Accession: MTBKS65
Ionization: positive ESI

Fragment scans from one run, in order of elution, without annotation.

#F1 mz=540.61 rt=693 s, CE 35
m/z	Height
243.10	18
253.46	7
254.93	21
306.97	30
391.31	5
400.28	7
408.98	88
427.29	33
471.89	5
476.27	60
521.81	36
523.22	100

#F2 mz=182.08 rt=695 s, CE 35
m/z	Height
136.15	27
165.06	100

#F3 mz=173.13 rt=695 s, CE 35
m/z	Height
131.20	4
132.02	16
145.19	5
155.13	21
156.08	100

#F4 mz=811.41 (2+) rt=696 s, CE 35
m/z	Height
665.74	9
666.46	10
680.11	54
680.99	12
722.75	15
728.28	5
736.62	100
737.40	21
788.20	16
789.13	6
793.57	8
1065.48	7
1066.60	5
1164.51	14
1165.50	11
1221.60	5
1222.62	5

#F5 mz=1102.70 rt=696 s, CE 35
m/z	Height
485.30	22
486.25	15
487.17	5
504.22	6
607.21	7
608.33	8
647.33	30
648.33	16
665.26	100
666.34	86
834.40	6
892.39	11
893.33	6
989.51	5
1043.37	9
1044.37	24
1083.70	17
1084.64	32

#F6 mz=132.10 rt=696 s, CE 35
m/z	Height
86.09	100

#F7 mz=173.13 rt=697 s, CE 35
m/z	Height
131.36	8
132.15	18
145.22	7
155.26	23
156.21	100

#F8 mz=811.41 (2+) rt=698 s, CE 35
m/z	Height
665.91	7
666.53	9
680.17	58
680.97	15
722.65	16
736.70	100
737.46	28
788.23	15
788.99	11
793.22	4
794.02	7
1065.43	6
1066.51	5
1164.52	12
1165.56	16
1166.61	6
1221.56	5
1222.51	7

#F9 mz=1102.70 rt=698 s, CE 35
m/z	Height
339.22	10
391.32	6
485.29	26
486.28	26
607.36	11
608.36	12
647.32	24
648.28	29
665.24	100
666.37	92
891.46	7
892.46	12
893.57	8
971.47	8
1043.47	9
1044.48	23
1083.71	21
1084.67	46

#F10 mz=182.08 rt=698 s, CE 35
m/z	Height
136.09	26
165.09	100

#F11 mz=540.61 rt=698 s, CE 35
m/z	Height
305.33	53
348.07	42
349.11	74
350.03	8
362.07	30
366.07	20
367.07	56
406.43	24
408.48	29
425.13	23
449.78	62
452.58	48
464.50	35
481.06	25
488.48	100
495.09	29
522.17	17

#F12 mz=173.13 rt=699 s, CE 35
m/z	Height
131.35	4
132.07	20
145.12	7
155.15	20
156.20	100

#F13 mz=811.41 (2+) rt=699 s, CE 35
m/z	Height
666.11	11
680.13	48
680.95	5
722.67	10
728.13	4
736.62	100
737.48	21
788.19	16
793.65	8
801.63	5
1065.49	7
1066.45	5
1164.53	15
1165.58	9
1221.54	6
1222.66	4

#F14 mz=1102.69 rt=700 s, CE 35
m/z	Height
485.24	21
486.24	26
607.23	10
608.30	8
647.25	31
648.31	29
665.26	100
666.31	84
891.51	6
892.39	15
893.39	8
970.53	5
971.48	6
1043.36	7
1044.39	25
1074.65	7
1083.49	10
1084.64	44

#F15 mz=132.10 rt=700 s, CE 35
m/z	Height
86.12	100

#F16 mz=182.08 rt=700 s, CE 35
m/z	Height
136.09	25
165.06	100

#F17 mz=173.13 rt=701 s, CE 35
m/z	Height
131.10	4
132.08	19
145.14	5
155.08	17
156.13	100

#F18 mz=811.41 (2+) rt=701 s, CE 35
m/z	Height
666.03	24
680.11	66
681.01	13
722.68	19
736.33	54
737.01	100
788.18	20
788.99	8
793.50	9
801.74	7
994.39	7
1065.55	8
1066.48	9
1164.54	17
1165.62	16
1166.67	5
1221.58	9
1222.62	9

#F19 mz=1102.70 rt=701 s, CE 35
m/z	Height
339.22	5
485.27	19
486.20	16
487.22	6
514.30	5
607.20	9
608.23	10
647.26	21
648.34	26
665.22	90
666.27	100
892.51	8
893.33	9
971.04	9
1043.73	10
1044.51	19
1083.85	13
1084.69	35

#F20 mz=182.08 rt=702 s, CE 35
m/z	Height
136.09	26
165.04	100

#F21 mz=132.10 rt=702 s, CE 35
m/z	Height
86.11	100

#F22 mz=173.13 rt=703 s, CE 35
m/z	Height
127.20	4
131.23	9
132.07	14
145.23	5
155.18	19
156.11	100

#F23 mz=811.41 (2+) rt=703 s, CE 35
m/z	Height
666.17	17
679.87	19
680.51	41
722.73	14
723.37	4
728.09	5
736.74	100
737.52	36
788.46	26
793.28	4
793.97	9
1065.48	6
1066.57	7
1164.59	11
1165.60	16
1166.56	7
1221.56	4
1222.55	7

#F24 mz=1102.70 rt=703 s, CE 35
m/z	Height
339.20	9
485.27	21
486.24	17
504.26	7
607.30	11
647.27	33
648.22	22
665.29	100
666.31	65
745.99	6
891.38	5
892.46	13
970.54	6
971.43	7
1043.43	12
1044.45	19
1083.74	24
1084.62	35

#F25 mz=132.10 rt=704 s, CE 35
m/z	Height
86.09	100

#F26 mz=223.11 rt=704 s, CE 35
m/z	Height
147.28	4
152.12	10
153.13	19
177.14	12
178.10	12
195.08	45
205.11	11
206.18	5
207.14	100
209.04	10

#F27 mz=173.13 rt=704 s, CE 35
m/z	Height
131.21	6
132.10	24
145.06	6
155.21	26
156.18	100

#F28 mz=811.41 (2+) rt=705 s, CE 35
m/z	Height
666.18	13
680.08	54
681.04	8
722.68	12
736.62	100
737.49	23
788.15	19
788.89	6
793.23	6
794.05	7
1065.48	5
1066.45	7
1164.53	16
1165.59	14
1166.53	5
1221.63	6
1222.55	6

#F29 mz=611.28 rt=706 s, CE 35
m/z	Height
195.26	12
196.19	7
236.17	7
365.29	7
366.25	11
368.28	6
369.26	10
397.37	57
398.27	96
399.27	23
436.23	8
437.23	13
448.26	42
449.22	100
450.28	27
578.30	35
579.28	14
593.32	7

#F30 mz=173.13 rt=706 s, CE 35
m/z	Height
132.09	22
145.24	4
155.24	19
156.13	100

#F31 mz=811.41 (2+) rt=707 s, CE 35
m/z	Height
666.13	16
679.83	24
680.49	34
722.62	14
727.65	4
736.59	100
737.41	17
787.81	7
788.55	11
793.51	7
1065.52	7
1066.47	5
1164.50	14
1165.55	13
1166.65	5
1221.53	6
1222.56	6

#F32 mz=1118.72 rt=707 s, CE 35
m/z	Height
387.87	18
736.30	45
741.06	100
795.35	12
1030.75	37

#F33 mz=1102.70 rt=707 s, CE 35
m/z	Height
339.25	9
485.26	24
486.24	21
504.27	7
607.31	10
608.40	8
647.21	33
648.28	28
665.27	100
666.29	79
891.44	9
892.53	18
893.45	7
971.67	8
1043.60	11
1044.46	22
1083.49	9
1084.53	40

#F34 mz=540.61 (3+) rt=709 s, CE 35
m/z	Height
242.95	24
314.01	37
327.30	45
332.29	50
337.28	83
378.30	100
407.19	15
410.23	78
410.94	94
443.38	80
472.02	36
522.06	72
523.47	90
636.53	83

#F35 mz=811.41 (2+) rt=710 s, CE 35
m/z	Height
666.10	21
680.09	79
680.87	12
722.59	23
736.33	81
737.00	100
788.19	27
789.08	7
793.32	13
801.83	10
994.47	8
1065.44	10
1066.54	7
1164.51	30
1165.57	19
1166.67	5
1221.54	9
1222.61	9

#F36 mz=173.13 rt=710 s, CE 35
m/z	Height
131.99	14
145.13	6
155.09	15
156.16	100

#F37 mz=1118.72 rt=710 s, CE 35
m/z	Height
1033.16	100

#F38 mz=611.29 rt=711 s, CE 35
m/z	Height
195.03	14
196.05	7
236.16	7
365.21	7
366.22	11
368.26	7
369.22	10
397.26	38
398.26	93
399.26	17
436.24	6
437.19	16
448.22	42
449.21	100
450.20	18
578.29	29
579.38	8
593.23	5

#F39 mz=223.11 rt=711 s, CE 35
m/z	Height
145.29	6
152.10	11
153.19	19
177.07	14
178.14	8
195.12	18
205.11	18
207.04	100
209.09	7

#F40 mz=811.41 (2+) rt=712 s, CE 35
m/z	Height
665.86	7
666.51	10
680.13	52
680.98	11
722.72	10
736.61	100
737.50	24
788.16	16
789.02	6
793.09	5
801.63	7
1065.46	6
1066.58	6
1164.55	14
1165.58	15
1166.59	5
1221.60	7

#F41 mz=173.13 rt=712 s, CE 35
m/z	Height
131.11	5
132.02	14
145.13	6
155.10	15
156.07	100

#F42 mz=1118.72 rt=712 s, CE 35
m/z	Height
596.12	31
608.27	31
668.53	55
797.82	100

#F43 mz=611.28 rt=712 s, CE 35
m/z	Height
195.11	14
196.20	7
236.29	6
365.27	5
366.22	12
368.22	6
369.27	10
397.34	48
398.30	93
399.32	22
436.27	6
437.21	16
448.25	37
449.23	100
450.28	24
578.32	27
579.32	12
593.26	6

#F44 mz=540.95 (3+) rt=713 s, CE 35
m/z	Height
330.83	5
409.05	6
444.13	10
491.36	12
509.82	23
512.44	5
522.88	12
575.51	7
680.06	23
736.27	100
736.92	54

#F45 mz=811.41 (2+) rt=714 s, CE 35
m/z	Height
665.80	6
666.66	11
680.27	54
722.77	11
727.75	5
736.70	100
737.50	26
788.29	19
788.97	4
793.17	8
794.05	6
1065.55	6
1066.57	7
1164.54	12
1165.58	17
1166.55	5
1221.56	6
1222.53	8

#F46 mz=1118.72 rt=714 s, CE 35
m/z	Height
692.41	100
1039.65	75

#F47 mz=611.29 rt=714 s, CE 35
m/z	Height
195.08	13
196.09	6
236.21	7
365.20	6
366.23	11
368.23	6
369.29	10
397.27	46
398.26	100
399.25	14
436.22	8
437.17	13
448.21	45
449.26	93
450.31	15
578.29	35
579.39	8

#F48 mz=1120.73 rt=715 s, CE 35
m/z	Height
554.55	6
615.85	10
641.32	12
654.07	10
667.33	11
764.36	5
766.16	9
777.93	13
877.83	58
878.81	20
889.95	58
990.08	100
1093.61	29

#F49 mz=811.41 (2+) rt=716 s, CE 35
m/z	Height
665.83	6
666.56	11
680.13	47
680.98	11
722.63	12
723.61	5
728.10	6
736.64	100
737.37	25
788.11	16
788.92	7
793.18	8
1065.49	6
1066.52	5
1164.58	14
1165.58	11
1221.51	5
1222.57	7

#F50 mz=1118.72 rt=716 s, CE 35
m/z	Height
486.76	16
946.90	28
958.78	33
1020.38	100

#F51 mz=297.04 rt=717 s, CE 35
m/z	Height
121.08	5
133.13	8
136.12	9
176.39	5
232.32	5
236.78	8
241.15	9
247.38	5
251.02	28
255.07	8
261.33	10
265.16	24
269.05	10
270.45	13
279.01	100
280.19	12
281.07	29
288.15	15

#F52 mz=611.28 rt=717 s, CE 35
m/z	Height
195.15	14
196.23	6
236.22	6
365.29	5
366.26	12
368.26	6
369.20	9
397.28	45
398.26	100
399.28	17
436.27	9
437.20	12
448.25	40
449.22	100
450.17	20
578.28	32
579.25	9
593.26	6

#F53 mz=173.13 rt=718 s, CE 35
m/z	Height
131.23	5
132.04	9
145.18	6
155.32	27
156.14	100

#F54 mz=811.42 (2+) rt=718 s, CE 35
m/z	Height
666.59	10
680.18	49
680.94	11
722.81	12
728.07	5
736.35	25
736.98	100
738.07	4
788.25	16
788.94	7
793.72	8
1065.56	5
1066.48	8
1164.48	9
1165.55	18
1166.61	4
1222.61	7

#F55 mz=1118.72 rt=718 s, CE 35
m/z	Height
500.40	100

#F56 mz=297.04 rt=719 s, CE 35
m/z	Height
136.03	75
137.21	8
186.22	10
204.20	7
208.04	8
209.26	7
237.35	14
251.01	36
255.04	8
256.14	20
261.51	7
265.29	22
269.07	33
272.59	18
275.20	23
279.09	100
280.16	57
281.11	19

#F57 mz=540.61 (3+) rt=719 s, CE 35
m/z	Height
306.17	22
407.31	22
420.26	20
422.75	64
468.86	28
479.23	45
482.87	48
483.90	24
491.28	49
496.19	40
498.08	71
517.24	29
523.31	37
525.49	46
626.50	23
736.24	100
812.54	22
994.01	26

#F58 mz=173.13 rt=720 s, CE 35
m/z	Height
131.18	4
132.09	10
145.17	7
155.31	24
156.13	100

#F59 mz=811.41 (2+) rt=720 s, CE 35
m/z	Height
666.16	15
680.23	55
681.05	11
723.02	17
736.71	100
737.39	26
738.09	5
788.28	17
788.90	6
793.27	5
794.01	7
1065.49	5
1066.53	7
1164.52	13
1165.53	17
1166.57	5
1221.49	6
1222.63	9

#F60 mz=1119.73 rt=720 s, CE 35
m/z	Height
339.36	100
876.15	95
